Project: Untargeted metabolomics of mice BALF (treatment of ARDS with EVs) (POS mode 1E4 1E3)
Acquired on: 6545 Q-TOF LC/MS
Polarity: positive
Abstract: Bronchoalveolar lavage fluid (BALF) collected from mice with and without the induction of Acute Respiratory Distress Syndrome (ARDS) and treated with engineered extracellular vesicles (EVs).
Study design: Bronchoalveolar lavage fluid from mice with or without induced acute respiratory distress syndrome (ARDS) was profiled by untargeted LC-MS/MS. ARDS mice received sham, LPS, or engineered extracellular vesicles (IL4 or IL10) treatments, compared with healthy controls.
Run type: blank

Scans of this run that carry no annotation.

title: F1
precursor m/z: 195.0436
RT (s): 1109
n	peak_mz	rel. int. (%)
1	84.9564	11
2	86.0229	2
3	97.8663	5
4	116.9864	20
5	130.9664	20
6	144.9155	2
7	148.9572	16
8	151.9776	4
9	162.9127	4
10	162.9397	14
11	162.9890	35
12	163.0149	17
13	164.8492	4
14	176.9842	12
15	177.0288	52
16	177.1003	1
17	178.9504	8
18	178.9790	12
19	189.1657	2
20	195.0426	100
$$$$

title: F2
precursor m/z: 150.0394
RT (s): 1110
n	peak_mz	rel. int. (%)
1	55.9343	9
2	84.9593	32
3	85.9617	7
4	86.9565	5
5	87.9607	36
6	88.0012	5
7	89.9389	10
8	90.9478	3
9	93.0149	4
10	99.9614	12
11	102.9471	48
12	103.9564	15
13	104.9643	32
14	116.9871	19
15	117.9343	4
16	117.9709	100
17	117.9873	50
18	118.0100	5
19	119.9524	14
20	119.9864	80
21	121.0075	5
22	132.0295	19
23	133.0224	12
24	133.9480	5
25	133.9775	9
26	134.9406	5
27	136.0185	5
28	150.0390	68
$$$$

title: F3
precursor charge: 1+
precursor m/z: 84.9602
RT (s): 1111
n	peak_mz	rel. int. (%)
1	56.9427	11
2	56.9661	23
3	57.0008	1
4	84.9598	100
$$$$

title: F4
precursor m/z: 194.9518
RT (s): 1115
n	peak_mz	rel. int. (%)
1	84.9607	32
2	118.9760	4
3	130.9639	54
4	133.0057	6
5	147.0209	11
6	148.9561	22
7	148.9977	5
8	162.9129	19
9	162.9359	35
10	162.9471	27
11	162.9905	84
12	163.0155	33
13	164.9513	25
14	165.9388	23
15	171.9346	7
16	176.9858	16
17	177.0320	100
18	178.9056	22
19	179.1455	2
20	181.8797	8
21	185.9353	5
$$$$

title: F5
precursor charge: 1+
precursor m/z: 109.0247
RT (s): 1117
n	peak_mz	rel. int. (%)
1	56.9422	15
2	56.9902	22
3	59.0064	54
4	76.9969	100
5	79.0126	26
6	80.9433	6
7	84.9573	22
8	84.9737	5
9	99.9438	6
$$$$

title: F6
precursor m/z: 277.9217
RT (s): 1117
n	peak_mz	rel. int. (%)
1	113.9626	2
2	129.0802	1
3	146.9337	2
4	213.9412	6
5	232.0375	1
6	235.1449	1
7	245.8950	5
8	245.9215	26
9	246.0172	1
10	246.3048	2
11	246.9355	11
12	252.9079	3
13	259.9062	15
14	259.9546	4
15	267.8961	10
16	267.9207	3
17	277.9200	100
$$$$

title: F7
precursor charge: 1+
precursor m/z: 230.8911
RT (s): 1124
n	peak_mz	rel. int. (%)
1	56.9656	17
2	84.9594	100
3	88.9545	6
4	104.9591	9
5	112.9001	10
6	122.9682	3
7	124.9412	10
8	129.0064	3
9	136.9385	7
10	138.9621	5
11	140.9175	5
12	150.9642	4
13	152.9032	11
14	154.9502	26
15	156.8899	34
16	156.9430	2
17	164.9364	5
18	166.9570	4
19	168.9835	11
20	180.9741	7
21	182.9335	6
22	185.8873	3
23	187.9400	5
24	198.9409	52
25	198.9793	7
26	200.9432	6
27	212.9485	5
28	213.0202	4
$$$$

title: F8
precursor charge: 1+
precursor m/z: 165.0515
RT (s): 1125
n	peak_mz	rel. int. (%)
1	56.9416	49
2	57.0165	5
3	60.9850	7
4	68.9833	6
5	73.0035	9
6	84.9601	25
7	86.9528	27
8	87.0188	10
9	87.9597	6
10	88.9151	6
11	88.9680	100
12	88.9998	5
13	89.0160	5
14	100.9332	78
15	101.9406	11
16	102.9438	7
17	102.9712	13
18	103.0139	20
19	115.0273	5
20	116.9356	7
21	117.0301	38
22	119.0076	9
23	130.9448	8
24	132.9021	23
25	133.0245	13
26	146.9581	13
27	147.0027	6
28	147.0401	8
$$$$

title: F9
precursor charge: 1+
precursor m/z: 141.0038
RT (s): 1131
n	peak_mz	rel. int. (%)
1	51.9417	9
2	63.9277	3
3	68.9819	23
4	74.9976	6
5	76.9266	5
6	78.9647	23
7	79.0142	100
8	79.0502	3
9	82.9448	13
10	82.9613	7
11	82.9744	2
12	92.9558	16
13	92.9907	19
14	93.0112	16
15	95.9505	20
16	97.9670	10
17	98.9393	9
18	99.9352	19
19	107.0116	4
20	108.9759	60
21	109.0235	32
22	110.9555	10
23	118.9285	11
24	120.9522	9
25	122.9478	21
$$$$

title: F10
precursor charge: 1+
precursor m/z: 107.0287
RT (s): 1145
n	peak_mz	rel. int. (%)
1	58.9692	12
2	59.0080	73
3	60.9722	6
4	75.0019	100
5	77.0154	21
6	84.9593	3
7	88.9527	21
8	89.0191	33
9	97.9582	7
$$$$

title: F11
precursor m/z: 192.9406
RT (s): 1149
n	peak_mz	rel. int. (%)
1	74.9530	5
2	118.0099	2
3	130.9992	5
4	142.9814	4
5	146.9374	5
6	146.9765	16
7	148.9595	5
8	160.9547	6
9	160.9856	3
10	161.0217	2
11	162.9300	4
12	174.9350	6
13	174.9993	12
14	176.1945	1
15	183.9277	11
16	192.9403	100
$$$$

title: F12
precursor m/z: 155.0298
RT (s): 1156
n	peak_mz	rel. int. (%)
1	75.0011	3
2	84.9590	5
3	108.9840	5
4	118.9202	10
5	118.9622	2
6	123.0033	100
7	124.9654	3
8	126.9510	4
9	127.9099	2
10	135.9342	6
11	136.9302	22
12	136.9835	17
13	145.9253	5
14	155.0300	34
$$$$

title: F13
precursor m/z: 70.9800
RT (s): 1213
n	peak_mz	rel. int. (%)
1	70.5040	2
2	70.9804	16
3	71.0492	100
4	71.0888	1
$$$$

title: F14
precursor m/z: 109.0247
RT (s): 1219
n	peak_mz	rel. int. (%)
1	79.0133	16
2	80.9914	5
3	81.0341	4
4	84.9603	8
5	90.9769	5
6	90.9941	2
7	99.9530	5
8	107.0088	5
9	109.0252	100
$$$$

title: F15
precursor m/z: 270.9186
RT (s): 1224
n	peak_mz	rel. int. (%)
1	71.9531	2
2	196.9126	4
3	224.9187	6
4	225.2649	1
5	225.2799	1
6	245.9012	12
7	245.9512	1
8	250.9039	8
9	252.9087	11
10	252.9441	17
11	270.9185	100
$$$$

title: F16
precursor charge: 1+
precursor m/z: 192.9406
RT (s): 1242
n	peak_mz	rel. int. (%)
1	57.0781	3
2	84.9601	100
3	88.9529	9
4	100.9307	16
5	104.9900	3
6	108.9408	8
7	113.9409	9
8	114.9839	5
9	128.9457	17
10	129.0133	5
11	131.9416	7
12	132.9902	8
13	139.0119	17
14	142.9254	8
15	142.9509	5
16	144.9500	11
17	146.9373	8
18	146.9601	8
19	146.9755	11
20	146.9960	11
21	148.9171	5
22	148.9483	17
23	154.9697	3
24	160.9850	11
25	172.9322	27
26	174.9351	7
27	174.9528	15
28	192.9389	19
$$$$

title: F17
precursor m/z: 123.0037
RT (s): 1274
n	peak_mz	rel. int. (%)
1	60.9843	9
2	66.9812	4
3	75.0033	7
4	76.9967	4
5	86.9579	6
6	92.9913	10
7	95.0090	74
8	97.9577	5
9	104.9740	8
10	104.9951	9
11	106.9587	5
12	113.9739	12
13	123.0032	100
$$$$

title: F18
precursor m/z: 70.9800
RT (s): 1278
n	peak_mz	rel. int. (%)
1	70.5065	2
2	70.9811	22
3	71.0496	100
$$$$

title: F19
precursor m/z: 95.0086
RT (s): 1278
n	peak_mz	rel. int. (%)
1	55.0549	6
2	75.0028	4
3	76.9277	4
4	76.9977	7
5	80.9926	7
6	89.9715	9
7	92.9924	12
8	95.0092	100
$$$$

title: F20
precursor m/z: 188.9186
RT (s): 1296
n	peak_mz	rel. int. (%)
1	142.9984	6
2	144.9124	6
3	152.9510	3
4	152.9825	5
5	156.8891	8
6	160.9209	6
7	170.9105	4
8	170.9907	100
9	179.9379	6
10	188.9195	37
$$$$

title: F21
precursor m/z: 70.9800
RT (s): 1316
n	peak_mz	rel. int. (%)
1	70.9802	23
2	71.0495	100
3	71.0797	2
$$$$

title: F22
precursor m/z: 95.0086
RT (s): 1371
n	peak_mz	rel. int. (%)
1	64.9985	3
2	75.0043	16
3	76.9958	12
4	77.0424	1
5	92.9922	20
6	93.0376	1
7	95.0085	100
$$$$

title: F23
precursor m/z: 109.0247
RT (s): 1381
n	peak_mz	rel. int. (%)
1	79.0119	25
2	80.9737	6
3	80.9920	33
4	82.0820	2
5	84.9598	9
6	90.9772	3
7	92.9446	3
8	99.9580	9
9	107.0089	10
10	109.0241	100
$$$$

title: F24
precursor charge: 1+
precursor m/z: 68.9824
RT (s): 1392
n	peak_mz	rel. int. (%)
1	56.9648	100
2	56.9872	9
3	57.0046	5
4	64.4037	8
$$$$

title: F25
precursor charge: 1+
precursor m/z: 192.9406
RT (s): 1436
n	peak_mz	rel. int. (%)
1	84.9597	100
2	89.0792	2
3	96.9403	10
4	100.9332	24
5	112.9755	6
6	118.9087	5
7	124.9593	7
8	133.0097	6
9	142.9495	11
10	146.9160	15
11	146.9321	8
12	147.0028	9
13	148.9226	19
14	156.9584	18
15	156.9728	7
16	165.0168	3
17	172.9316	7
18	192.9384	4
$$$$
